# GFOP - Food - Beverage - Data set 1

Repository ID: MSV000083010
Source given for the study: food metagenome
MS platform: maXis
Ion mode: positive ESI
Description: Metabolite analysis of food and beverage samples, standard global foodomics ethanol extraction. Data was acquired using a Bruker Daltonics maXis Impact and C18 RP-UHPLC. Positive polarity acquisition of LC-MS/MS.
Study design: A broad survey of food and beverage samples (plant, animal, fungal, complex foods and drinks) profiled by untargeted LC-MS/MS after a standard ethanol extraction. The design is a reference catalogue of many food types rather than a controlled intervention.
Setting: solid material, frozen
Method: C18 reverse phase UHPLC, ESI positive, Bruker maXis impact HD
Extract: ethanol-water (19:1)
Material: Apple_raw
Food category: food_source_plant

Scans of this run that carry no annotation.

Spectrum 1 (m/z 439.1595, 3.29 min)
mass	norm. int.
137.024	1.000
139.039	0.232
305.068	0.124
179.035	0.064
138.028	0.053
287.057	0.044
109.103	0.044
275.091	0.033

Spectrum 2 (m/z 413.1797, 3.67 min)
mass	norm. int.
413.180	1.000
251.119	0.066
411.202	0.050
123.077	0.040

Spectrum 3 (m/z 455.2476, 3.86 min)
mass	norm. int.
191.036	1.000
453.167	0.939
303.051	0.935
129.055	0.891
163.040	0.883
111.117	0.806
129.129	0.766
85.026	0.689
147.049	0.645
207.066	0.536
237.188	0.536
453.345	0.464
137.095	0.443
203.056	0.419
197.152	0.415
301.070	0.391
123.046	0.375
127.040	0.367
291.120	0.351
209.166	0.339
110.102	0.310

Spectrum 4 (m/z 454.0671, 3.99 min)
mass	norm. int.
395.031	1.000
377.020	0.758
303.051	0.255
325.030	0.169
396.033	0.138
359.011	0.114
191.034	0.097
451.191	0.084
291.159	0.081
324.024	0.076
378.025	0.067
147.045	0.062
341.001	0.057
452.195	0.039
97.029	0.034
127.037	0.033
137.023	0.031
115.038	0.031
145.050	0.031

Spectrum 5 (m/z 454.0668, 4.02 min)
mass	norm. int.
305.056	1.000
304.054	0.510
303.051	0.366
306.058	0.127
85.028	0.042

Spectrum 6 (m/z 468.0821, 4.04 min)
mass	norm. int.
395.030	1.000
377.019	0.679
303.051	0.491
396.033	0.195
325.032	0.167
359.010	0.138
378.021	0.127
309.169	0.126
307.152	0.126
304.052	0.121
340.998	0.072
147.043	0.045
324.028	0.039
399.025	0.034

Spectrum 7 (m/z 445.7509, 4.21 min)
mass	norm. int.
303.050	1.000
317.065	0.819
233.079	0.274
304.056	0.126
133.084	0.103
89.061	0.082
391.199	0.078
437.239	0.075
349.189	0.075
111.046	0.074
287.056	0.073
435.218	0.072
147.116	0.070
303.006	0.070
113.061	0.066
257.042	0.066
318.072	0.066
144.079	0.065
419.226	0.064
393.213	0.060
375.197	0.053

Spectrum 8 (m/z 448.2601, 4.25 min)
mass	norm. int.
317.065	1.000
303.051	0.400
287.056	0.134
133.088	0.133
89.060	0.119
318.069	0.102
289.140	0.076
304.058	0.066
103.040	0.064
100.053	0.058
99.045	0.051
111.045	0.049
302.049	0.048
127.038	0.047
144.077	0.046
145.049	0.044
87.044	0.042
69.033	0.038
199.099	0.034
147.117	0.034
177.116	0.034
193.122	0.033
157.088	0.033
217.126	0.030
145.095	0.030

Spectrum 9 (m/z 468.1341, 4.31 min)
mass	norm. int.
185.084	1.000
306.081	0.274
216.049	0.188
186.088	0.149
303.050	0.129
307.083	0.070
242.064	0.050
307.153	0.040
184.077	0.039
191.033	0.038
217.051	0.036
85.029	0.032

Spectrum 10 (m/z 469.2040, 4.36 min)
mass	norm. int.
307.152	1.000
469.206	0.201
308.156	0.160
177.053	0.040
304.054	0.031

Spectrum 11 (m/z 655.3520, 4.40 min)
mass	norm. int.
655.352	1.000
652.343	0.289
652.843	0.217
653.343	0.103
133.086	0.098
393.211	0.067
481.260	0.067
349.186	0.061
305.158	0.056
653.843	0.055
261.130	0.054
437.239	0.054
525.279	0.053
89.059	0.051
177.114	0.037
217.104	0.028
569.320	0.025
482.265	0.021
111.043	0.018
243.123	0.018
375.203	0.016
175.099	0.016
155.072	0.015
137.058	0.015
547.266	0.015
438.234	0.015
479.243	0.015
394.219	0.014

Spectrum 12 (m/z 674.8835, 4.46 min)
mass	norm. int.
133.088	1.000
177.113	0.615
89.059	0.516
437.231	0.210
131.068	0.209
207.061	0.206
175.097	0.181
134.089	0.167
199.099	0.167
155.072	0.156
569.319	0.155
327.204	0.150
87.046	0.145
375.197	0.145
331.181	0.127
613.339	0.125
111.044	0.124
525.286	0.107
99.047	0.106
269.136	0.102
481.267	0.102
243.120	0.101
287.144	0.095
304.053	0.095
239.154	0.093

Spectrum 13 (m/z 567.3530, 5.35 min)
mass	norm. int.
251.202	1.000
269.213	0.357
252.208	0.265
531.326	0.243
233.191	0.207
549.345	0.202
215.182	0.171
109.101	0.156
217.121	0.128
527.334	0.109
149.134	0.098
245.117	0.089
550.345	0.084
95.087	0.083
151.115	0.073
234.192	0.071
270.214	0.069
171.122	0.068
209.152	0.064
123.118	0.056
107.085	0.054
125.092	0.054
173.135	0.052
227.107	0.051

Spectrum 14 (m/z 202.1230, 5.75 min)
mass	norm. int.
200.119	1.000
183.091	0.236
182.084	0.226
168.068	0.099
114.042	0.086
107.061	0.083
181.077	0.067
159.084	0.063
176.981	0.062
130.054	0.058
174.041	0.057
82.066	0.055
119.086	0.047
175.034	0.044
142.067	0.043
156.032	0.042

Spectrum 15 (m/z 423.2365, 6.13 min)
mass	norm. int.
423.237	1.000
195.098	0.103
229.146	0.084
251.127	0.076
133.101	0.050
173.131	0.045

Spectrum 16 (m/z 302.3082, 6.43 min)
mass	norm. int.
302.306	1.000
284.296	0.177
88.076	0.060
106.083	0.045
285.305	0.042

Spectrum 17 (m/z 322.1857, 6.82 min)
mass	norm. int.
258.156	1.000
241.154	0.153
119.084	0.141
249.151	0.127
135.117	0.115
133.100	0.111
187.147	0.111
232.149	0.102
217.117	0.100
211.118	0.099
149.133	0.097
159.118	0.096
189.163	0.096
147.116	0.094
95.085	0.083
161.130	0.083
121.104	0.081
105.069	0.076
227.062	0.072
183.087	0.071
175.146	0.071
107.086	0.070
157.016	0.069
153.093	0.069
173.130	0.069
175.030	0.069
183.112	0.066
231.140	0.066

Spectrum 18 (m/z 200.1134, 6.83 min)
mass	norm. int.
108.045	1.000
123.068	0.819
183.095	0.436
182.085	0.257
169.088	0.222
107.061	0.191
142.067	0.143
122.054	0.137
115.051	0.136

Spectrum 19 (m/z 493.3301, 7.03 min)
mass	norm. int.
493.331	1.000
184.074	0.332
449.341	0.101
104.105	0.049
201.166	0.027
450.344	0.026
229.198	0.024

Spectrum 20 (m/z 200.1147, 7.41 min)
mass	norm. int.
108.043	1.000
123.068	0.947
183.092	0.923
107.060	0.472
182.086	0.443
119.065	0.338
156.083	0.261
185.098	0.230
184.092	0.211

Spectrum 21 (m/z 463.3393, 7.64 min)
mass	norm. int.
463.341	1.000

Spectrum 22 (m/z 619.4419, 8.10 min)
mass	norm. int.
619.439	1.000
540.005	0.284
477.988	0.099
558.017	0.086
393.969	0.058
475.993	0.053
455.984	0.045
415.974	0.040
413.979	0.034
457.990	0.023
541.005	0.023
351.957	0.021
331.953	0.018
289.944	0.017
287.945	0.012
373.965	0.011
411.978	0.011
395.964	0.010
353.954	0.010
478.985	0.010
269.938	0.010
329.957	0.009
291.939	0.009
333.949	0.009
274.933	0.009
602.021	0.009
494.005	0.009

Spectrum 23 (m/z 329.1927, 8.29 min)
mass	norm. int.
258.155	1.000
149.062	0.181
249.150	0.140
187.149	0.120
231.138	0.093
95.083	0.086
133.099	0.085
217.115	0.083
170.077	0.081
211.120	0.081
204.108	0.075
315.149	0.075
252.145	0.072
119.086	0.070
297.135	0.064
270.151	0.063
161.137	0.062
240.144	0.062
267.163	0.061
121.103	0.054
185.137	0.053
188.154	0.053
201.168	0.049
183.086	0.049
213.144	0.048
173.131	0.047

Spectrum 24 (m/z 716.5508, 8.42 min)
mass	norm. int.
595.476	1.000
133.085	0.818
89.059	0.507
177.114	0.404
716.550	0.324
503.303	0.311
121.099	0.199
597.487	0.192
221.140	0.172
335.256	0.161
135.116	0.160
365.106	0.151
261.219	0.149
619.467	0.134
105.071	0.125
178.113	0.120
93.069	0.106
596.477	0.099
265.163	0.097
280.260	0.095
107.072	0.092

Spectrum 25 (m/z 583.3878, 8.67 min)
mass	norm. int.
583.392	1.000
313.200	0.045
505.339	0.044
312.322	0.038

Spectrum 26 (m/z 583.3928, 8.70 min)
mass	norm. int.
583.392	1.000
389.245	0.052

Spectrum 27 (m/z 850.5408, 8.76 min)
mass	norm. int.
573.489	1.000
283.020	0.856
574.491	0.383
575.496	0.079
595.473	0.070
284.024	0.047
239.237	0.042
313.277	0.030

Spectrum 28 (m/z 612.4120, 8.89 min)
mass	norm. int.
612.412	1.000
389.251	0.058
447.292	0.040

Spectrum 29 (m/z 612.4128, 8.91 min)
mass	norm. int.
612.415	1.000
157.104	0.036
447.297	0.029
505.330	0.029

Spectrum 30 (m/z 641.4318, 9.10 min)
mass	norm. int.
641.436	1.000
389.251	0.070
547.472	0.050
233.175	0.039

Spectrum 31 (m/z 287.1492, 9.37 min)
mass	norm. int.
201.055	1.000
135.044	0.929
143.049	0.273
171.044	0.197
115.055	0.193
202.061	0.175
138.091	0.118
136.047	0.102
173.062	0.091
159.042	0.054

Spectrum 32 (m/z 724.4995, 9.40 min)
mass	norm. int.
597.489	1.000
598.492	0.353
595.471	0.137
335.259	0.099
599.496	0.090
337.274	0.090
596.474	0.090
261.221	0.087
263.237	0.073
183.042	0.073
121.102	0.053
148.996	0.052
95.086	0.050
135.117	0.048
149.135	0.042
721.470	0.038
551.499	0.038
93.072	0.035
109.102	0.033

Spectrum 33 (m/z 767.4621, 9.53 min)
mass	norm. int.
767.461	1.000
489.239	0.099
323.198	0.095
487.223	0.079
325.212	0.074
365.114	0.071
465.238	0.069
597.489	0.061
170.978	0.052
765.436	0.046
467.247	0.045
598.504	0.043

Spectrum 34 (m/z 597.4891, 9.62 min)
mass	norm. int.
597.489	1.000
135.115	0.174
263.236	0.173
109.101	0.163
95.086	0.160
121.100	0.151
133.102	0.107
261.225	0.107
107.086	0.104
147.121	0.103
161.132	0.097
131.086	0.097
81.070	0.094
163.149	0.091
93.069	0.091
105.070	0.081
119.086	0.066
151.151	0.058
177.161	0.056
149.132	0.053
167.146	0.051
173.128	0.050
262.227	0.049
137.133	0.048
187.152	0.047
175.147	0.046
159.120	0.045
83.087	0.045

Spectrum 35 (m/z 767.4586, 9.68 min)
mass	norm. int.
767.461	1.000
325.214	0.102
597.490	0.087
323.193	0.071
465.245	0.063
365.104	0.058
489.228	0.051
487.225	0.048
765.454	0.038
324.204	0.038
467.253	0.038
577.523	0.038
598.483	0.033

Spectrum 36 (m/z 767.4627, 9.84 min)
mass	norm. int.
767.461	1.000
597.492	0.166
598.490	0.096
325.216	0.073
323.195	0.072
467.251	0.063
170.977	0.053
365.109	0.044
465.235	0.044
489.235	0.042
487.221	0.040
488.228	0.034
765.458	0.034
337.277	0.032

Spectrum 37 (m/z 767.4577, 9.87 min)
mass	norm. int.
767.461	1.000
597.487	0.166
598.491	0.085
323.198	0.072
487.217	0.058
365.110	0.054
465.237	0.047
170.978	0.042
467.255	0.036
325.215	0.035
489.242	0.035
337.284	0.031
488.227	0.028
765.461	0.028

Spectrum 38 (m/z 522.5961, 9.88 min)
mass	norm. int.
522.596	1.000
481.281	0.066
270.316	0.048
381.326	0.047

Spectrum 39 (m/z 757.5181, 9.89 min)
mass	norm. int.
184.074	1.000
757.516	0.974
575.504	0.308
571.477	0.196
389.256	0.074
599.502	0.073
572.476	0.068
447.293	0.054
157.103	0.053
573.493	0.053
117.091	0.052
679.462	0.052
164.974	0.047
185.076	0.046

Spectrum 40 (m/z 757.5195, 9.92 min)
mass	norm. int.
757.518	1.000
184.075	0.407
575.504	0.149
571.478	0.107
505.337	0.052
573.491	0.048
599.511	0.047
621.418	0.045
186.127	0.044
572.478	0.040
576.500	0.039
563.377	0.037
185.075	0.032
447.297	0.031
389.249	0.025
117.090	0.024

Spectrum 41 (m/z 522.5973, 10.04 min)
mass	norm. int.
522.599	1.000
522.518	0.054

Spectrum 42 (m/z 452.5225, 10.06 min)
mass	norm. int.
452.521	1.000
450.519	0.055

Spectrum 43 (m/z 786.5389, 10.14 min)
mass	norm. int.
786.539	1.000
597.488	0.888
598.491	0.645
599.492	0.136
184.073	0.130
183.041	0.087
389.252	0.066
659.598	0.062
337.270	0.061
107.087	0.051
121.102	0.040
505.333	0.038
263.237	0.037
335.266	0.037
563.371	0.035
621.414	0.033
737.513	0.032
117.092	0.032
186.124	0.031
660.612	0.029
600.497	0.028
261.221	0.028

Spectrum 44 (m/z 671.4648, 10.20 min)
mass	norm. int.
573.490	1.000
574.491	0.373
261.223	0.282
313.276	0.194
155.011	0.104
239.239	0.091
135.118	0.084
335.261	0.083
575.495	0.079
262.224	0.076
243.214	0.066
317.247	0.061
545.449	0.052
93.069	0.043
161.134	0.043
109.101	0.040
121.100	0.037
175.151	0.034
365.105	0.033
669.447	0.032
95.087	0.032
318.255	0.032
159.117	0.030

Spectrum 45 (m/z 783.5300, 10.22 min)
mass	norm. int.
597.488	1.000
598.492	0.445
184.074	0.097
599.486	0.070
263.235	0.066
183.041	0.057
335.262	0.052
659.594	0.044
337.270	0.039
261.225	0.037
339.159	0.032

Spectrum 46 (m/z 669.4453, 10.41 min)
mass	norm. int.
575.505	1.000
573.490	0.670
574.490	0.242
549.489	0.237
571.470	0.219
576.508	0.216
313.275	0.176
261.221	0.175
239.237	0.145
109.100	0.134
550.491	0.132
669.442	0.120
155.010	0.115
263.238	0.104
572.480	0.100
120.967	0.088
95.085	0.068
135.116	0.059
317.252	0.058
121.100	0.057
237.224	0.051
337.272	0.048
137.131	0.043
393.249	0.042
667.407	0.040
365.107	0.039
149.131	0.038
262.228	0.035

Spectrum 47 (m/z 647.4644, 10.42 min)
mass	norm. int.
549.490	1.000
550.493	0.415
239.237	0.109
237.220	0.083
551.490	0.071
123.117	0.069
155.014	0.054
262.255	0.048
393.238	0.047
547.477	0.045
313.276	0.043
311.254	0.042
95.085	0.038
135.116	0.035
219.204	0.035
121.098	0.035
109.099	0.033

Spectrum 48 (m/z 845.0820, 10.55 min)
mass	norm. int.
845.081	1.000
843.573	0.129
597.485	0.078
505.340	0.047
598.482	0.046
186.125	0.044
795.540	0.042
389.254	0.042
447.293	0.040
737.507	0.039
843.515	0.036
843.378	0.036
679.456	0.034
563.374	0.033
738.507	0.031
175.132	0.030
157.106	0.026
622.415	0.025
575.515	0.025
467.254	0.025
465.238	0.024
621.421	0.023
796.559	0.020

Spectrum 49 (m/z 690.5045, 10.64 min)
mass	norm. int.
575.503	1.000
547.471	0.496
597.487	0.387
148.998	0.275
576.510	0.272
561.478	0.269
573.484	0.261
569.457	0.237
595.474	0.188
548.490	0.120
574.492	0.116
560.475	0.113
263.239	0.111
239.239	0.087
120.967	0.076
123.114	0.072
313.269	0.069
577.520	0.063
562.474	0.052
365.103	0.052
121.102	0.050
549.476	0.050
261.224	0.048
135.119	0.043
237.217	0.043
155.013	0.042
299.259	0.040
107.087	0.040

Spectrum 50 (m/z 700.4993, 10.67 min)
mass	norm. int.
573.489	1.000
574.492	0.363
601.518	0.267
575.497	0.116
263.237	0.095
337.276	0.088
559.474	0.088
602.523	0.083
311.257	0.075
599.500	0.074
571.469	0.069
183.041	0.069
237.222	0.055
265.255	0.052
149.135	0.052
135.118	0.051
121.100	0.049
577.520	0.048
109.101	0.048
576.502	0.047
95.085	0.042
155.011	0.035
560.475	0.033
163.148	0.032
603.529	0.031
148.999	0.031

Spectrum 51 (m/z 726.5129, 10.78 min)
mass	norm. int.
599.504	1.000
600.507	0.367
597.486	0.268
337.274	0.148
263.238	0.107
601.511	0.102
598.492	0.102
148.997	0.082
183.042	0.076
723.485	0.074
95.086	0.050
137.133	0.041
123.118	0.037
575.497	0.037
109.100	0.035
338.279	0.034
121.102	0.031
135.117	0.031
